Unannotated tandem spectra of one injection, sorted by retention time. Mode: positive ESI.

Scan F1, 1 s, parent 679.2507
337.1022 53
338.1039 8
339.1075 4
365.1335 100
366.1362 20

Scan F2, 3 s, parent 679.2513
337.1029 39
338.1072 10
339.1103 4
365.1338 100
366.1375 16

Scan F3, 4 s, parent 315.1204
105.0290 100
106.0338 11
149.0556 93
150.0567 5

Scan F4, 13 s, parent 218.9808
98.9748 12
108.9577 23
109.9604 8
110.9583 7
126.9687 22
128.9644 8
134.9972 9
135.9986 7
144.9782 19
145.9805 7
153.0065 34
154.0050 14
155.0046 9
162.9905 100
163.9915 28
164.9883 28
181.0012 15
190.9855 13

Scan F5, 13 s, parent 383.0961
105.0296 53
149.0566 100
150.0611 5
163.0195 5
181.0282 3
199.0426 22
200.0452 8
207.0468 11
225.0583 15
226.0645 4
227.0585 5
251.0750 3
253.0580 4
333.2497 3
334.2488 3
355.0978 5
359.2666 4
383.1014 4

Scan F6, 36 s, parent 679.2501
337.1031 52
338.1070 8
339.1062 3
365.1335 100
366.1386 26
367.1403 2

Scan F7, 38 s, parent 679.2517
243.0926 2
337.1029 42
338.1054 9
339.1119 3
365.1338 100
366.1359 19
367.1394 3

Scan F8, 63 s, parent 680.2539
337.1025 52
338.1064 15
339.1080 2
365.1338 100
366.1357 19
367.1371 3

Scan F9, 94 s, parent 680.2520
337.1032 41
338.1048 10
339.1131 2
365.1332 100
366.1414 23

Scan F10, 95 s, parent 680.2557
337.1016 55
338.1054 14
339.1093 2
365.0923 2
365.1344 100
366.1363 22
367.1342 5
429.0691 2
563.5665 3

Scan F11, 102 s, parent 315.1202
77.0362 3
87.9004 3
95.0389 4
105.0287 100
105.0528 5
105.0723 2
106.0328 14
129.0259 3
136.0709 2
149.0557 65
150.0588 8
197.0091 2
200.9120 3
204.0819 3
205.0342 3
251.2940 3

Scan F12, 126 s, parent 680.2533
337.1013 42
338.1107 8
365.0874 2
365.1345 100
366.1389 14

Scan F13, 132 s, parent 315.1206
77.0354 5
105.0293 100
106.0326 24
130.0604 3
146.0587 2
149.0569 75
150.0611 15
184.1035 4
192.8786 2
203.0878 3
209.1203 2
216.9012 2
226.0601 3
249.1520 3
276.9314 4
277.1956 2
295.1962 2
298.9865 2

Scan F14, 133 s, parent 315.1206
77.0320 6
105.0290 100
105.0691 2
106.0333 14
149.0558 88
149.0986 3
150.0576 7
151.0591 2
176.9001 3
182.8842 3
185.0641 2
210.0034 2
215.0121 2
246.9067 3
248.9278 3
259.0814 2
300.1884 2

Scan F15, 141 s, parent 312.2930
105.0093 13
105.0290 84
124.0459 10
125.0913 9
143.0568 11
149.0569 100
176.8832 6
178.0742 8
178.9890 8
183.0490 7
201.0682 6
215.0161 9
215.0332 8
256.8975 8
292.9173 7
295.1982 12

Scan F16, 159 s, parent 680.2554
337.1027 43
338.1042 8
365.1342 100
366.1353 22

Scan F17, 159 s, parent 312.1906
96.0926 9
105.0288 56
110.0710 11
117.0373 6
134.0678 8
146.0768 8
149.0570 100
165.0952 7
175.1118 7
176.0258 7
178.0204 7
178.1216 7
190.0391 8
205.0929 6
209.1343 7
223.0455 7
267.1749 10
286.0619 7

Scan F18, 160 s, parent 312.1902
91.0499 15
96.0380 7
105.0298 100
110.0563 6
137.0799 9
143.0839 8
144.9823 8
149.0549 99
153.0606 6
160.0710 6
164.0940 6
170.0296 7
190.9487 8
192.1685 8
219.0425 9
228.8972 7
273.9598 6
296.1556 6

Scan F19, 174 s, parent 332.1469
105.0294 66
106.0328 4
139.0587 2
144.0426 2
144.0795 2
149.0559 100
150.0597 10
162.0505 15
180.0701 2
197.0954 2
224.0196 5
253.0920 3
254.0258 4
256.0474 5
267.0509 3
271.1785 2
282.0171 3
300.0335 2

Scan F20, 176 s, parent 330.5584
105.0291 14
134.0954 2
149.0565 100
150.0580 9
162.0521 48
163.0549 5
164.0656 5
202.0172 2
208.0581 7
238.0372 3
246.0031 4
252.0233 3
256.0466 4
264.0160 8
265.1614 2
282.0251 29
283.0321 6
300.0361 11

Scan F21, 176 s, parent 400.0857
105.0253 16
130.0569 13
162.0510 100
208.0581 32
210.0451 13
220.0236 11
222.0631 14
223.0628 21
224.0572 18
240.0683 12
241.0703 19
246.0040 13
266.0526 13
282.0252 31
286.0570 12
300.0376 13
354.0883 12
354.1911 15

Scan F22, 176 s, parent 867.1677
113.0656 3
162.0544 3
208.0576 15
209.0606 3
230.0352 3
453.0578 100
453.1151 3
454.0611 22
455.0627 8
456.0684 2
469.0523 2
471.0696 57
472.0757 24
529.3837 2
569.0770 2
659.1813 3
660.1047 6
698.0707 3

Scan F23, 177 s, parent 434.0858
162.0515 44
163.0559 6
190.0457 7
208.0576 47
209.0600 5
230.0395 100
246.0073 5
264.0164 10
282.0271 27
283.0350 4
300.0386 8

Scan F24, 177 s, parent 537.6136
116.0665 4
149.0558 7
162.0520 27
163.0555 3
190.0459 9
208.0580 100
209.0607 14
246.0073 5
264.0144 6
282.0300 8
337.1031 11
365.1335 3
440.2500 6
453.0588 58
454.0649 9
455.0724 4
471.0708 44
472.0760 9

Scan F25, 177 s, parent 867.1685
204.0852 2
208.0572 6
230.0367 3
453.0587 100
453.1362 3
454.0594 24
454.1456 4
455.0690 3
471.0697 61
472.0740 14
473.0772 2
698.0574 3

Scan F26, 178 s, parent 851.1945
208.0551 3
230.0392 23
437.0810 100
438.0862 32
439.0829 13
440.0862 3
453.0626 3
455.1008 12
456.0933 5
457.0863 3

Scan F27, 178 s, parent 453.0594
162.0490 51
198.1212 11
202.0163 15
207.1114 9
208.0555 11
209.1174 14
227.1442 10
230.0396 9
246.0086 23
249.0817 12
252.0190 9
254.0294 12
256.0493 33
264.0143 17
282.0241 100
283.0294 14
300.0387 15
437.0896 11

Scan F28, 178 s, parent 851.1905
230.0412 8
437.0814 100
438.0839 33
439.0818 18
440.0828 4
453.0637 2
455.0970 6
456.0950 4
457.0905 3

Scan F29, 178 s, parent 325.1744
107.0556 22
116.0423 11
117.0534 9
134.0549 14
136.0439 7
137.0646 8
144.0423 21
147.0912 7
162.0511 100
186.0350 10
189.1047 8
190.0450 12
194.0685 10
204.0442 13
207.1102 85
225.1166 7
240.0663 14
325.1740 26

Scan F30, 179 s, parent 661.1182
162.0501 6
190.0505 8
208.0593 14
217.1211 5
245.9996 10
261.0868 5
264.0152 12
282.0274 63
283.0290 11
284.0223 5
300.0354 18
365.1317 5
453.0608 100
454.0620 32
469.0320 6
471.0695 42
472.0742 22
494.0892 5

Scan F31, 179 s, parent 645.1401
149.0572 44
150.0591 12
162.0502 15
190.0485 19
208.0567 16
209.0611 9
213.1222 6
230.0422 22
385.1245 8
411.1037 8
437.0807 100
438.0872 35
439.0781 19
440.0786 6
453.0592 22
454.0580 13
455.0899 12
471.0749 14

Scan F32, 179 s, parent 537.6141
149.0581 8
162.0524 47
163.0508 8
190.0477 22
208.0582 100
209.0600 18
264.0100 6
300.0380 6
311.1352 6
329.1613 5
334.0528 6
337.1031 9
338.1138 7
437.0778 5
453.0602 41
454.0627 19
471.0685 45
472.0736 5

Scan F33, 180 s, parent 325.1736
107.0575 18
108.0408 9
121.0690 8
144.0830 9
145.0749 6
146.0561 9
147.0916 9
148.0350 8
161.1010 10
162.0522 30
163.0848 7
189.1008 42
207.1079 100
208.1127 24
225.0418 6
236.0168 6
254.0319 16
325.1730 57

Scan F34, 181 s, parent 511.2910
84.0710 17
112.1079 21
129.1350 12
149.0550 13
153.0528 15
213.1183 9
215.0946 13
219.1147 9
223.1147 10
228.0656 11
260.0908 16
301.1391 12
324.1882 11
337.1021 10
366.1377 12
437.2124 19
494.2612 22
511.2908 100

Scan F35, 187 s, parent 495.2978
112.1124 15
116.0664 13
145.0700 15
156.0668 14
213.0852 14
225.0862 18
265.1240 16
271.1757 22
293.1042 13
306.1020 14
339.1965 14
368.1755 13
420.6807 13
421.1971 28
466.2601 61
467.2737 26
478.2747 33
495.2985 100

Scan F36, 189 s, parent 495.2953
84.0762 5
100.0715 9
112.1081 16
129.1332 5
155.1135 22
225.0880 14
253.0799 7
271.0912 8
324.1590 5
350.1734 12
421.2119 17
422.2099 6
452.2474 10
466.2654 39
467.2732 10
478.2693 17
479.2705 5
495.2962 100

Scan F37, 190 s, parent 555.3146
100.0737 14
130.0434 17
171.1456 13
206.1137 16
248.0515 13
263.1016 10
311.1421 10
337.1056 13
349.1374 13
361.1531 10
365.1362 38
411.0624 10
421.2139 24
439.2252 19
537.3045 100
538.3083 31
539.3250 13
555.3165 79

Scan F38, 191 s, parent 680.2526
243.0983 3
337.1013 50
338.1071 16
339.1096 2
365.1348 100
366.1376 26
367.1404 3

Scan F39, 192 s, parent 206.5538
101.0182 7
103.0468 9
105.0304 7
128.0412 21
133.0760 7
144.0771 11
146.0581 100
148.0624 7
162.0553 7
163.0512 11
170.0580 7
179.0232 7
188.0169 7
188.0355 8
192.0171 8
192.0639 7
193.0084 7
193.0954 7

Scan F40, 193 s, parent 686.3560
192.0354 8
193.0473 8
214.0466 8
234.0873 8
271.1289 7
286.1732 7
294.2180 11
343.1271 13
368.2061 7
384.0506 8
470.2276 7
486.0387 8
493.2840 16
495.2960 100
496.3030 26
499.2478 8
667.8770 8
684.3310 8

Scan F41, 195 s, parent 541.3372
98.0902 12
105.0285 9
112.1064 16
191.0684 52
192.0723 14
206.1139 29
244.1299 9
247.1441 11
248.0246 9
248.1264 10
307.1181 9
319.2009 15
362.2522 9
377.2487 10
393.2804 12
434.6957 10
525.3099 10
541.3360 100

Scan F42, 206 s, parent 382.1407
106.0598 100
118.0598 47
127.0445 22
130.0605 32
145.0722 21
146.0564 49
154.0293 24
160.0397 87
173.0668 78
174.0515 31
178.0842 58
187.0505 38
200.0340 28
201.0611 87
213.0642 39
214.0592 24
217.0686 23
225.0979 29

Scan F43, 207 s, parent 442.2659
103.0507 7
107.0442 16
117.0499 6
164.0723 9
184.0557 6
187.1393 22
197.1283 6
205.1320 17
206.1135 100
220.1286 13
221.1337 6
225.0535 6
271.0170 8
277.1875 16
294.2161 8
333.1477 6
425.2372 13
442.2650 18

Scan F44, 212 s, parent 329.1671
81.0464 5
105.0283 62
110.0548 11
121.0642 6
130.0673 5
136.0642 6
142.0861 6
145.0964 7
149.0563 100
152.0661 20
173.0611 6
174.0891 6
207.1155 9
213.0722 5
213.1097 7
234.1049 5
234.1254 6
238.0927 6

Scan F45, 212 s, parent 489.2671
98.0920 14
120.0754 63
155.1168 11
166.0348 14
173.0748 17
183.0734 10
199.1410 100
226.0509 11
227.1359 18
231.1220 10
241.0873 12
259.0977 10
263.1406 11
272.1164 16
354.1737 10
358.1597 10
404.1847 10
408.3435 9

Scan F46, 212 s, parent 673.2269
149.0564 33
159.0878 12
163.0711 100
164.0762 15
204.1077 11
205.0952 13
213.1179 22
259.1241 11
285.1373 22
297.1057 12
315.1392 12
337.0871 22
339.1171 13
357.1450 42
365.1305 11
441.6729 11
591.2536 23
661.4605 11

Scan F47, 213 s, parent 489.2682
84.0767 7
98.0911 9
116.0637 13
120.0768 20
136.0648 6
145.0597 11
171.1448 12
174.0788 6
181.0612 6
199.1427 100
208.1306 8
219.1028 7
227.1358 31
263.1325 15
363.6707 6
373.0988 6
414.1496 7
468.1844 6

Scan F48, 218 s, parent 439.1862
86.0929 11
116.0701 8
124.1083 10
138.0871 8
147.0408 43
174.0830 8
177.0476 8
199.1388 16
201.0515 100
204.1015 29
206.1118 19
224.0920 8
256.0577 44
294.2220 11
298.1075 9
323.0867 29
324.0848 10
439.1884 9

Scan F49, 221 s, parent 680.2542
337.1028 44
338.1083 10
339.1086 3
365.1348 100
366.1381 19
367.1395 3

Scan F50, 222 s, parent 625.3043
116.0658 28
176.0849 9
222.0928 100
223.0964 12
244.1202 12
263.1374 26
291.1631 10
309.1239 10
335.1835 60
336.1780 17
337.1018 25
344.0432 9
363.1745 60
365.1325 11
367.1470 9
392.1751 10
510.2556 13
511.2552 12

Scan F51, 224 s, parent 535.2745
112.0703 14
116.0665 53
120.0767 53
130.0807 8
132.0620 57
225.1533 10
226.1584 11
243.1678 10
245.1463 100
246.1536 7
247.1471 6
253.1512 10
254.1486 6
263.1352 62
273.1448 18
337.1056 15
532.2036 6
535.2770 6

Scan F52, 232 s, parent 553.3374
146.0800 17
147.0790 12
191.0677 100
248.1245 40
277.1885 24
292.1613 12
303.1663 16
330.2177 12
332.1917 16
337.1020 19
346.2137 11
346.2455 23
496.2781 30
498.2918 15
510.2918 54
511.2957 17
524.3085 26
553.3328 54

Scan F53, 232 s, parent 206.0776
82.9769 10
117.0544 9
118.0641 10
128.0460 100
132.0398 18
146.0569 35
157.0853 7
162.0558 14
187.1546 9
197.0107 9

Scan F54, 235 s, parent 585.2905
84.0393 7
116.0646 14
126.0508 10
138.0515 20
166.0458 100
167.0488 8
170.1138 10
180.0873 6
181.0892 6
251.1351 12
252.1434 7
263.1403 7
295.1613 21
296.1708 9
323.1533 6
337.1042 8
541.2641 8
585.2891 18

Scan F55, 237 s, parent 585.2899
116.0693 9
138.0524 35
149.0567 6
166.0448 100
167.0495 18
170.1128 6
211.1004 6
213.1204 8
213.1588 6
251.1316 9
263.1357 8
277.1509 7
295.1642 40
296.1685 11
323.1601 7
338.1028 8
541.2780 11
585.2910 36

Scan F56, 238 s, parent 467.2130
83.0561 3
110.0651 8
120.0801 5
156.0707 4
157.0639 4
169.0995 4
188.0930 4
213.1212 4
231.0811 5
242.1471 4
247.1694 4
277.1054 4
402.1951 3
412.2195 3
452.1939 9
464.7624 4
465.2235 5
467.2151 100

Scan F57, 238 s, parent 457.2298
93.0657 9
98.0523 8
107.0448 24
126.0845 20
144.0979 14
199.1426 7
206.1127 100
207.1177 27
215.0191 7
232.1097 8
241.1092 8
267.0593 8
282.1753 8
291.1746 12
292.1488 13
309.1773 31
312.1612 8
363.1578 10

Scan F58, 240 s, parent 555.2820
116.0659 10
136.0351 100
161.0902 9
187.1415 10
199.1047 13
221.1247 16
226.1188 10
241.1136 9
250.1307 11
263.1328 11
265.1547 23
281.0815 9
337.0997 27
378.6793 10
383.1326 9
511.2446 10
512.2604 10
555.2892 24

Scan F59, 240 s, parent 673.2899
149.0549 33
150.0560 10
163.0713 100
164.0749 13
175.0685 10
180.0990 15
184.0971 9
209.0914 12
337.1039 32
343.1590 25
344.1684 75
345.1767 20
407.2284 10
430.2256 16
469.2603 30
487.1247 9
548.2059 10
673.2886 92

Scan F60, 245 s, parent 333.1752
105.0287 66
149.0558 100
173.0578 11
179.0821 21
197.0952 10
207.0765 22
210.0650 26
211.0740 18
221.0935 27
225.0868 58
226.0928 11
249.0882 32
250.0900 11
253.0820 22
267.0983 34
268.1021 10
271.0910 19
295.0899 9

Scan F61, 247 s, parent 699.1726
120.0804 13
149.0551 17
163.0754 16
283.0261 10
295.0962 18
299.2066 12
313.0965 11
337.1041 10
343.0819 11
353.0921 20
367.2094 24
368.2066 12
369.0628 27
369.2133 10
371.0934 10
381.1875 12
387.0717 100
407.1116 13

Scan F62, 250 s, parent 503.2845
86.0902 6
101.0635 4
112.1067 15
116.0656 18
120.0762 19
121.0781 6
126.1228 3
127.0829 5
169.1300 25
170.1321 4
194.0778 4
197.1243 8
213.1574 100
214.1610 7
241.1509 18
242.1543 4
263.1396 15
264.1384 3

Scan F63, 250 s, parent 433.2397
105.0222 7
119.0822 7
130.0617 6
167.0659 7
171.1095 8
174.9820 7
175.1474 11
180.0993 13
181.0944 8
190.1604 6
191.1104 9
210.1154 7
214.1360 6
349.1205 7
361.2162 100
371.2478 9
421.1145 6
433.2389 49

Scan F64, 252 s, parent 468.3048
81.0639 11
89.0448 12
110.0667 98
112.0832 14
139.0449 12
156.0732 100
157.0298 12
163.0544 11
249.1654 14
257.0704 14
281.1285 13
336.2092 11
344.1758 23
345.1000 12
345.1743 15
412.1898 14
422.3050 18
468.3011 42

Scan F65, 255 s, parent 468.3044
110.0665 100
126.0892 8
131.0805 7
138.0499 7
146.0666 7
149.0540 9
156.0730 83
161.0911 7
180.0950 7
187.1427 7
211.1411 11
220.0664 7
301.1472 7
344.1734 12
345.1750 21
381.1820 8
422.3235 9
468.2995 32

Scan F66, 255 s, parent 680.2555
243.0957 2
337.1012 44
338.1044 11
339.1043 2
365.1332 100
366.1354 19

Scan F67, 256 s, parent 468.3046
110.0672 29
135.0428 8
156.0736 100
180.1002 16
181.1024 11
224.1629 8
248.0464 9
251.0794 14
285.1633 11
286.0822 8
312.1487 9
313.1158 8
335.0598 8
344.1759 15
345.1794 14
423.2188 9
424.3209 11
468.3006 37

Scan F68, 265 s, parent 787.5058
223.0652 11
311.1650 16
330.1393 12
365.1281 21
407.2369 10
409.6530 12
439.1735 18
445.2289 15
517.1926 10
542.5415 11
560.7772 12
601.8702 11
638.2769 12
638.7631 12
745.3132 15
783.6286 12
784.0892 12
787.4979 100

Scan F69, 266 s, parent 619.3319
147.1095 12
181.1224 12
211.0866 8
229.1525 8
250.1056 100
263.1363 10
309.1745 8
325.0650 10
327.1657 8
337.1026 23
363.1445 9
363.1887 36
366.1471 12
391.1891 14
392.1884 8
428.2221 11
491.2425 9
617.3149 11

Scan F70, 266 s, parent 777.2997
117.0759 9
156.0694 9
263.1364 13
265.1442 11
267.1112 9
287.0942 9
365.1343 9
411.2404 8
417.1324 9
426.2015 8
431.0983 8
463.1827 100
464.1878 24
465.1945 8
523.2313 8
629.3171 8
710.2272 8
774.5122 10

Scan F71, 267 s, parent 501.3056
98.0922 41
116.0682 10
132.0735 11
133.0775 6
134.0872 9
135.0922 6
161.0918 6
173.1281 8
187.1035 8
217.1686 52
218.1708 13
228.0448 9
229.1512 14
245.1611 100
246.1629 16
246.2005 6
273.1550 51
274.1595 8

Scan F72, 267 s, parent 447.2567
97.0633 17
133.0942 13
136.0556 19
159.1137 13
173.0985 9
183.1157 9
197.0925 14
223.1459 9
251.1312 12
252.0060 9
259.1187 10
333.1657 9
355.2362 12
367.1730 9
375.2390 100
376.2349 36
383.2281 9
447.2605 72

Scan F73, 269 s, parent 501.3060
98.0913 13
100.1186 3
106.0699 3
116.0674 12
132.0768 10
134.0919 17
149.0545 4
161.0914 3
217.1678 51
218.1678 7
226.1188 4
229.1489 7
245.1609 100
246.1637 16
247.1753 4
273.1560 34
274.1620 8
481.3025 3

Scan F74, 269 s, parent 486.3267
86.0915 37
103.0500 10
116.0681 26
120.0762 52
152.1443 9
173.0751 19
209.1366 11
227.0551 9
233.1629 100
241.0819 9
261.1547 24
276.0877 9
302.1021 11
317.1552 10
327.1184 10
383.1808 10
465.3269 9
484.2256 10

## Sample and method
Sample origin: Mus musculus
MS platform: maXis
Preparation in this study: Feces extracted overnight in 70:30 methanol-water, homogenized; C18 HPLC or UPLC with water-acetonitrile 0.1% formic acid gradient; Bruker maXis qTOF, positive-ion data-dependent MS/MS.
Material: feces
Strain: C57BL/6NHsd
Study: Letrozole Treated Mice Fecal Metabolome
